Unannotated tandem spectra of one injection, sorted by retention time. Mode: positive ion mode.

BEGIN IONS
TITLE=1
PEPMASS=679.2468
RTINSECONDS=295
380.9391 1
368.1646 1
367.1412 6
366.1374 29
366.0463 2
365.2268 1
365.1901 1
365.1343 100
364.9989 2
339.1102 1
338.1090 13
337.1028 53
337.0080 1
243.1029 1
END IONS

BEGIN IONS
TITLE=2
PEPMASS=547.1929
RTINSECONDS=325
465.1213 3
407.0312 3
383.0500 4
357.0059 3
339.1172 3
338.1091 18
337.9836 4
337.1035 100
337.0129 6
293.8949 3
285.0679 3
270.1050 4
233.0814 19
149.0544 4
END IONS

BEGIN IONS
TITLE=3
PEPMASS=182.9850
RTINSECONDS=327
177.9756 25
177.9474 10
165.1239 16
165.1002 14
162.0026 22
160.9777 15
159.9697 100
159.8979 15
155.9754 16
141.9588 19
131.9802 12
123.0740 12
121.0240 12
93.0694 13
END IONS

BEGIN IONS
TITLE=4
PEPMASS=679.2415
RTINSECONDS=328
368.1357 2
367.1272 3
366.1326 17
366.0588 2
366.0341 2
365.1327 100
365.0327 2
339.1325 2
339.1078 1
338.1112 5
338.0241 1
337.1016 53
336.9892 1
243.0989 1
END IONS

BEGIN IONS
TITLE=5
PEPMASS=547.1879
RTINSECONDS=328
545.1375 5
502.9744 4
365.1331 5
340.1091 4
338.1073 21
338.0566 5
337.1049 100
337.0029 9
291.9359 4
264.9918 6
233.1117 4
233.0759 27
233.0291 7
133.9730 4
END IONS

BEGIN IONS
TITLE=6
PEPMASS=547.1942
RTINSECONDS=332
485.1518 4
389.0891 2
365.1290 3
339.0481 3
338.1093 22
337.1013 100
337.0468 12
243.9370 3
236.9366 3
235.0757 3
233.0738 17
232.9079 5
232.1022 2
209.0462 5
END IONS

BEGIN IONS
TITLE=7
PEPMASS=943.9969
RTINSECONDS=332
943.9931 100
913.5545 6
852.5374 6
620.3819 8
596.8889 8
581.0996 5
490.9836 8
460.7860 5
391.0519 6
365.1269 5
338.0903 10
316.7796 12
262.0766 7
117.0727 9
END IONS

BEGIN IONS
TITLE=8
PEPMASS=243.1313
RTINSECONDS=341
243.1292 100
217.0364 9
END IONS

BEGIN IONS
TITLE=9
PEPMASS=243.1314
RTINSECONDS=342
226.2222 100
END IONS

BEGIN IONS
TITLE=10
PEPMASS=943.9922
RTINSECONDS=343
943.9860 100
909.9619 6
750.7009 7
663.3027 6
661.0203 10
604.2466 12
600.9136 8
510.7089 8
494.2459 12
304.9618 13
297.0702 11
284.0680 11
279.1170 13
255.0406 20
END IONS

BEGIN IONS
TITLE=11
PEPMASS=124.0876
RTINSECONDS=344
124.3379 5
124.0869 100
END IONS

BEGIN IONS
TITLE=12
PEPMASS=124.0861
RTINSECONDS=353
124.0886 100
107.0850 13
END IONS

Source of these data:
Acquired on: maXis
Method: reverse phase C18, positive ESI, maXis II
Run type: blank
Study: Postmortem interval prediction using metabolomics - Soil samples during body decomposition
